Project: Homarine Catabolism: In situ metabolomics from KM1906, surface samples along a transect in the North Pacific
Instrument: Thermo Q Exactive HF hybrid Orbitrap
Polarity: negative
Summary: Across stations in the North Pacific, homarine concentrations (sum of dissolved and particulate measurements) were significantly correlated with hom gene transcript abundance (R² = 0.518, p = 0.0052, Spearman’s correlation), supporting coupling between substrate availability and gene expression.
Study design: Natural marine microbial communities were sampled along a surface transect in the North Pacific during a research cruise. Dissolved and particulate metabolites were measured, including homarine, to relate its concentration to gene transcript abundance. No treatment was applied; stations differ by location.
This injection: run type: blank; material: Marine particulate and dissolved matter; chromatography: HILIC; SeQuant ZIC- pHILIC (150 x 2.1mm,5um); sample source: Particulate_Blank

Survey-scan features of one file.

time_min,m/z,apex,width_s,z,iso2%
15.55,175.062,1.1e5,33,-,-
15.55,149.046,1.0e5,7,-,-
15.55,189.078,9.2e4,9,-,-
15.55,97.040,8.8e4,6,-,-
15.55,146.072,8.4e4,9,-,-
15.55,137.035,8.4e4,18,-,-
15.55,198.078,7.4e4,6,-,-
15.55,190.073,6.5e4,12,-,-
15.55,125.035,6.4e4,13,-,-
15.55,214.934,6.0e4,16,-,-
15.55,111.019,5.8e4,8,-,-
15.55,172.007,4.8e4,20,-,-
15.55,166.952,4.6e4,9,-,-
15.56,68.013,3.2e5,7,-,-
15.56,134.035,2.3e5,13,-,-
15.56,121.051,2.2e5,11,-,-
15.56,65.013,2.2e5,10,-,-
15.56,150.066,1.6e5,7,-,-
15.56,107.024,1.6e5,7,-,-
15.56,65.997,1.6e5,8,-,-
15.56,66.009,1.6e5,7,-,-
15.56,82.040,1.5e5,11,-,-
15.56,110.035,1.5e5,6,-,-
15.56,108.019,1.3e5,9,-,-
15.56,186.078,1.2e5,15,-,-
15.56,121.040,9.2e4,7,-,-
15.56,190.918,9.1e4,57,-,-
15.56,144.056,8.4e4,5,-,-
15.56,114.019,7.8e4,46,-,-
15.56,210.972,6.2e4,7,-,-
15.56,230.967,6.0e4,12,-,-
15.56,94.029,5.5e4,6,-,-
15.58,143.071,6.4e4,14,-,-
15.58,134.985,5.1e4,9,-,-
15.59,180.958,6.7e4,33,-,-
15.59,136.978,6.2e4,15,-,-
15.59,215.082,6.2e4,19,-,-
15.59,258.921,5.8e4,10,-,-
15.59,257.948,5.6e4,20,-,-
15.59,288.958,4.1e4,7,-,-
15.59,123.962,3.7e4,5,-,-
15.61,107.043,1.9e5,16,-,-
15.61,122.035,1.9e5,21,-,-
15.61,133.051,1.4e5,9,-,-
15.61,61.036,6.9e4,6,-,-
15.64,123.901,4.9e4,8,-,-
15.65,211.912,2.1e5,13,-,-
15.65,337.907,6.8e4,20,-,-
15.65,123.985,3.8e4,5,-,-
15.73,206.163,5.9e4,4,-,-
15.76,258.921,7.0e4,11,-,-
15.76,112.998,4.0e4,9,-,-
15.79,173.977,6.9e4,11,-,-
15.79,157.997,5.8e4,12,-,-
15.79,141.966,5.6e4,13,-,-
15.79,274.881,5.5e4,9,-,-
15.79,143.071,4.3e4,8,-,-
15.81,188.954,6.7e4,30,-,-
15.81,350.861,6.5e4,34,-,-
15.81,135.970,5.9e4,9,-,-
15.81,134.984,5.1e4,10,-,-
15.82,227.058,1.1e5,21,-,-
15.82,71.013,6.5e4,33,-,-
15.82,134.894,4.2e4,15,-,-
15.84,157.000,5.5e4,23,-,-
15.84,134.986,5.3e4,17,-,-
15.85,173.083,5.9e4,5,-,-
15.87,145.051,2.7e5,8,-,-
15.87,138.066,9.0e4,7,-,-
15.88,155.946,4.8e4,6,-,-
15.88,63.961,4.5e4,24,-,-
15.90,156.000,2.0e5,199,-,-
15.90,214.934,8.1e4,13,-,-
15.90,325.185,5.9e4,10,-,-
15.90,135.056,5.4e4,6,-,-
15.90,112.998,4.8e4,15,-,-
15.91,149.046,5.9e4,5,-,-
15.93,122.035,1.6e5,9,-,-
15.93,136.979,7.3e4,6,-,-
15.93,93.017,6.0e4,26,-,-
15.94,146.035,6.5e4,10,-,-
15.96,61.027,5.1e4,15,-,-
15.97,211.912,2.7e5,12,-,-
15.97,192.911,1.7e5,93,-,-
15.97,212.235,1.7e5,14,-,-
15.97,212.241,1.1e5,20,-,-
15.97,350.861,8.8e4,12,-,-
15.97,212.017,8.7e4,15,-,-
15.97,173.977,6.9e4,14,-,-
15.97,230.967,5.0e4,14,-,-
15.97,94.931,4.5e4,17,-,-
15.99,61.018,2.1e5,18,-,-
15.99,133.051,1.9e5,12,-,-
15.99,189.078,1.3e5,17,-,-
15.99,99.925,1.2e5,65,-,-
15.99,273.884,1.0e5,92,-,-
16.00,131.035,2.9e5,4,-,-
16.00,163.062,2.8e5,11,-,-
16.00,121.051,2.7e5,11,-,-
16.00,187.062,1.3e5,13,-,-
16.00,93.008,1.3e5,11,-,-
16.00,121.040,1.1e5,12,-,-
16.00,119.024,9.9e4,14,-,-
16.00,111.019,7.3e4,31,-,-
16.00,84.019,5.5e4,6,-,-
16.00,133.059,5.3e4,7,-,-
16.00,119.061,5.1e4,10,-,-
16.00,135.970,4.4e4,7,-,-
16.02,118.926,1.0e5,68,-,-
16.03,81.045,1.9e5,13,-,-
16.03,150.066,1.8e5,8,-,-
16.03,114.933,1.7e5,86,-,-
16.03,138.066,1.2e5,7,-,-
16.03,227.032,1.1e5,43,-,-
16.03,258.921,6.9e4,37,-,-
16.03,99.019,6.3e4,11,-,-
16.05,196.903,1.4e5,32,-,-
16.05,160.051,1.0e5,12,-,-
16.05,157.997,7.0e4,6,-,-
16.06,192.951,8.1e4,78,-,-
16.06,311.169,7.0e4,24,-,-
16.06,61.036,5.8e4,6,-,-
16.08,134.035,3.1e5,8,-,-
16.08,82.029,3.0e5,9,-,-
16.08,105.045,2.6e5,17,-,-
16.08,171.067,2.6e5,14,-,-
16.08,107.024,2.6e5,8,-,-
16.08,118.040,2.4e5,8,-,-
16.08,130.040,2.4e5,16,-,-
16.08,95.024,2.3e5,8,-,-
16.08,159.067,2.2e5,17,-,-
16.08,123.055,2.2e5,8,-,-
16.08,186.078,2.1e5,11,-,-
16.08,82.040,2.0e5,11,-,-
16.08,175.062,1.9e5,11,-,-
16.08,66.009,1.8e5,10,-,-
16.08,65.997,1.8e5,9,-,-
16.08,124.051,1.8e5,11,-,-
16.08,108.019,1.8e5,9,-,-
16.08,110.035,1.7e5,11,-,-
16.08,162.067,1.7e5,17,-,-
16.08,111.055,1.6e5,16,-,-
16.08,149.046,1.6e5,9,-,-
16.08,147.067,1.6e5,15,-,-
16.08,144.056,1.4e5,12,-,-
16.08,137.035,1.4e5,12,-,-
16.08,125.035,1.2e5,11,-,-
16.08,146.072,1.2e5,13,-,-
16.08,177.078,1.2e5,15,-,-
16.08,198.078,1.2e5,16,-,-
16.08,173.083,9.7e4,9,-,-
16.08,97.040,9.0e4,14,-,-
16.08,69.008,8.8e4,6,-,-
16.08,116.024,8.8e4,12,-,-
16.08,190.073,6.2e4,8,-,-
16.08,100.039,5.0e4,22,-,-
16.09,94.029,5.8e4,25,-,-
16.09,134.894,5.4e4,11,-,-
16.14,146.024,8.4e4,17,-,-
16.15,337.907,6.0e4,15,-,-
16.15,114.935,5.8e4,9,-,-
16.15,115.003,4.0e4,6,-,-
16.17,237.124,7.0e4,14,-,-
16.20,74.024,8.0e4,35,-,-
16.21,124.037,4.0e4,8,-,-
16.23,147.067,5.7e4,8,-,-
16.23,249.970,5.7e4,21,-,-
16.23,180.958,5.2e4,14,-,-
16.24,159.067,8.0e4,9,-,-
16.24,172.007,4.3e4,8,-,-
16.26,135.035,7.6e4,18,-,-
16.26,157.000,4.4e4,14,-,-
16.26,109.941,4.2e4,10,-,-
16.26,118.932,3.9e4,12,-,-
16.27,209.009,2.1e5,16,-,-
16.27,165.019,1.7e5,10,-,-
16.27,157.997,6.7e4,14,-,-
16.27,134.986,5.9e4,59,-,-
16.29,350.861,6.1e4,12,-,-
16.30,188.954,5.7e4,7,-,-
16.30,166.952,4.7e4,14,-,-
16.32,141.966,6.9e4,6,-,-
16.33,227.035,9.1e4,15,-,-
16.33,212.132,8.0e4,7,-,-
16.38,114.935,5.9e4,15,-,-
16.39,116.949,7.5e4,19,-,-
16.39,63.961,5.7e4,12,-,-
16.41,115.039,1.3e5,15,-,-
16.42,65.013,2.5e5,5,-,-
16.42,148.051,2.4e5,5,-,-
16.42,131.035,1.9e5,14,-,-
16.42,122.035,1.9e5,5,-,-
16.42,159.067,1.8e5,3,-,-
16.42,107.024,1.6e5,8,-,-
16.42,107.043,1.5e5,5,-,-
16.42,111.055,1.3e5,5,-,-
16.42,110.035,1.2e5,6,-,-
16.42,125.035,1.1e5,5,-,-
16.42,124.051,1.0e5,5,-,-
16.42,85.028,9.0e4,50,-,-
16.42,111.019,6.6e4,5,-,-
16.42,172.007,6.0e4,12,-,-
16.42,257.948,4.7e4,8,-,-
16.44,68.013,2.7e5,5,-,-
16.44,92.024,2.7e5,4,-,-
16.44,134.035,2.0e5,5,-,-
16.44,163.062,2.0e5,5,-,-
16.44,82.040,1.6e5,5,-,-
16.44,86.024,1.4e5,5,-,-
16.44,95.024,1.3e5,5,-,-
16.45,261.913,6.0e4,7,-,-
16.45,112.985,4.9e4,13,-,-
16.45,116.019,4.8e4,11,-,-
16.47,141.000,2.3e5,78,-,-
16.47,78.918,7.3e4,56,-,-
16.47,134.984,4.9e4,31,-,-
16.48,227.033,9.1e4,32,-,-
16.48,174.954,8.2e4,56,-,-
16.50,118.040,2.0e5,5,-,-
16.50,212.132,9.0e4,5,-,-
16.50,123.901,6.3e4,50,-,-
16.53,129.055,6.9e4,63,-,-
16.53,187.062,6.6e4,9,-,-
16.53,61.036,6.5e4,26,-,-
16.54,61.037,6.1e4,18,-,-
16.56,164.939,7.0e4,15,-,-
16.57,142.962,6.6e4,56,-,-
16.57,87.019,5.4e4,5,-,-
16.57,115.003,4.4e4,7,-,-
16.59,125.035,1.2e5,14,-,-
16.61,141.966,6.6e4,16,-,-
16.61,157.997,4.5e4,14,-,-
16.61,159.011,4.4e4,8,-,-
16.62,311.169,6.6e4,8,-,-
16.64,112.936,7.7e4,28,-,-
16.65,135.035,5.7e4,12,-,-
16.67,82.029,2.4e5,5,-,-
16.67,121.040,9.4e4,28,-,-
16.67,111.019,7.2e4,7,-,-
16.67,96.056,6.1e4,11,-,-
16.67,337.312,5.1e4,6,-,-
16.67,94.029,4.2e4,17,-,-
16.68,68.013,2.7e5,5,-,-
16.68,65.997,1.1e5,7,-,-
16.68,100.039,5.7e4,9,-,-
16.68,109.941,4.8e4,5,-,-
16.70,219.175,7.4e4,15,-,-
16.70,78.918,6.9e4,44,-,-
16.70,337.907,5.8e4,10,-,-
16.71,160.051,9.1e4,8,-,-
16.71,166.061,6.0e4,5,-,-
16.73,272.925,9.3e4,180,-,-
16.73,172.007,3.5e4,9,-,-
16.74,93.033,2.9e5,141,-,-
16.74,93.017,6.2e4,11,-,-
16.76,214.934,7.1e4,44,-,-
16.77,215.068,6.4e4,7,-,-
16.79,112.998,7.9e4,16,-,-
16.79,283.630,6.2e4,182,-,-
16.80,177.078,7.5e4,21,-,-
16.80,111.019,6.2e4,8,-,-
16.80,61.027,6.2e4,20,-,-
16.80,157.000,5.4e4,15,-,-
16.80,134.071,5.0e4,8,-,-
16.82,157.051,1.9e5,7,-,-
16.82,115.003,5.7e4,11,-,-
16.82,165.078,5.3e4,8,-,-
16.83,118.040,3.0e5,5,-,-
16.83,120.056,2.6e5,14,-,-
16.83,130.040,2.5e5,7,-,-
16.83,131.035,2.4e5,8,-,-
16.83,134.035,2.3e5,4,-,-
16.83,122.035,1.8e5,12,-,-
16.83,61.001,1.7e5,8,-,-
16.83,90.009,1.6e5,14,-,-
16.83,147.067,1.1e5,11,-,-
16.83,189.078,1.1e5,15,-,-
16.83,119.024,1.1e5,14,-,-
16.83,162.067,9.6e4,37,-,-
16.83,198.078,8.8e4,11,-,-
16.83,144.056,8.4e4,18,-,-
16.83,116.024,8.2e4,8,-,-
16.83,172.062,7.8e4,12,-,-
16.83,187.062,7.8e4,26,-,-
16.83,173.046,7.8e4,13,-,-
16.83,190.073,6.5e4,18,-,-
16.86,91.021,3.1e5,183,-,-
16.86,103.039,4.5e4,20,-,-
16.88,99.925,5.0e4,9,-,-
16.89,198.955,1.2e5,46,-,-
16.89,172.007,4.9e4,21,-,-
16.91,74.024,6.7e4,33,-,-
16.91,157.997,4.7e4,12,-,-
16.91,227.202,4.2e4,9,-,-
16.91,93.017,3.9e4,8,-,-
16.92,212.241,8.4e4,33,-,-
16.92,192.911,5.9e4,6,-,-
16.94,174.954,6.7e4,13,-,-
16.94,63.961,5.1e4,14,-,-
16.95,61.001,2.0e5,87,-,-
16.95,80.011,9.6e4,54,-,-
16.95,214.933,7.6e4,6,-,-
16.95,249.970,6.1e4,11,-,-
16.97,94.992,6.1e4,11,-,-
16.97,124.043,4.4e4,5,-,-
16.98,115.039,1.4e5,43,-,-
16.98,174.974,8.1e4,97,-,-
16.98,235.121,4.8e4,7,-,-
17.00,65.997,1.3e5,10,-,-
17.00,66.009,1.3e5,8,-,-
17.00,114.019,9.0e4,13,-,-
17.00,137.035,8.4e4,38,-,-
17.00,258.921,7.7e4,35,-,-
17.00,180.958,7.5e4,13,-,-
17.00,146.024,6.5e4,28,-,-
17.00,177.078,6.3e4,5,-,-
17.00,76.997,5.7e4,16,-,-
17.00,97.040,5.3e4,20,-,-
17.01,111.055,9.4e4,7,-,-
17.01,227.038,9.3e4,38,-,-
17.01,112.985,5.0e4,14,-,-
17.03,111.019,6.8e4,6,-,-
17.03,125.035,6.4e4,9,-,-
17.04,117.018,7.6e4,77,-,-
17.04,99.019,6.0e4,18,-,-
17.04,116.024,6.0e4,7,-,-
17.06,115.003,4.5e4,16,-,-
17.07,193.973,8.2e4,48,-,-
17.07,190.073,7.2e4,11,-,-
17.07,230.967,4.4e4,7,-,-
17.07,200.986,4.0e4,7,-,-
17.09,93.017,7.5e4,16,-,-
17.12,222.930,9.3e4,133,-,-
17.12,107.037,5.7e4,8,-,-
17.12,258.944,5.4e4,6,-,-
17.13,188.954,8.0e4,36,-,-
17.16,180.958,7.3e4,28,-,-
17.18,212.018,9.2e4,44,-,-
17.19,61.001,1.7e5,11,-,-
17.21,173.977,6.4e4,40,-,-
17.22,214.934,7.6e4,21,-,-
17.22,63.961,5.5e4,5,-,-
17.24,87.008,6.9e4,68,-,-
17.24,230.967,5.9e4,8,-,-
17.25,120.056,3.1e5,7,-,-
17.25,123.055,3.0e5,4,-,-
17.25,134.035,2.9e5,4,-,-
17.25,81.045,2.9e5,4,-,-
17.25,105.045,2.7e5,10,-,-
17.25,82.029,2.7e5,5,-,-
17.25,130.040,2.7e5,4,-,-
17.25,157.051,2.5e5,4,-,-
17.25,171.067,2.4e5,9,-,-
17.25,150.067,2.4e5,7,-,-
17.25,82.040,2.3e5,5,-,-
17.25,107.024,2.2e5,4,-,-
17.25,108.019,2.1e5,4,-,-
17.25,186.078,2.0e5,6,-,-
17.25,95.024,2.0e5,4,-,-
17.25,65.997,2.0e5,5,-,-
17.25,159.067,1.9e5,22,-,-
17.25,86.024,1.8e5,9,-,-
17.25,175.062,1.7e5,4,-,-
17.25,138.066,1.6e5,9,-,-
17.25,162.067,1.5e5,8,-,-
17.25,121.040,1.4e5,12,-,-
17.25,189.078,1.3e5,10,-,-
17.25,111.019,1.2e5,4,-,-
17.25,177.078,1.1e5,24,-,-
17.25,119.024,1.1e5,20,-,-
17.25,173.047,1.1e5,7,-,-
17.25,97.040,1.1e5,11,-,-
17.25,67.029,1.1e5,5,-,-
17.25,187.062,1.1e5,6,-,-
17.25,113.035,9.5e4,5,-,-
17.25,190.073,9.2e4,7,-,-
17.25,173.083,9.0e4,18,-,-
17.25,144.056,8.7e4,14,-,-
17.25,99.019,8.4e4,20,-,-
17.25,160.051,7.9e4,7,-,-
17.25,133.040,7.3e4,12,-,-
17.25,94.029,6.8e4,25,-,-
17.25,164.939,5.9e4,16,-,-
17.25,96.056,5.6e4,5,-,-
17.25,72.008,4.1e4,8,-,-
17.27,157.000,5.0e4,9,-,-
17.30,112.985,6.5e4,19,-,-
17.30,172.007,6.2e4,17,-,-
17.33,174.954,7.9e4,22,-,-
17.33,61.009,7.3e4,28,-,-
17.33,159.011,4.4e4,18,-,-
17.33,158.126,3.9e4,9,-,-
17.36,142.962,7.4e4,53,-,-
17.36,134.984,4.5e4,24,-,-
17.38,109.941,7.7e4,43,-,-
17.38,117.018,7.3e4,7,-,-
17.38,61.036,6.1e4,14,-,-
17.38,151.039,5.3e4,5,-,-
17.39,76.997,7.3e4,63,-,-
17.41,137.035,1.0e5,6,-,-
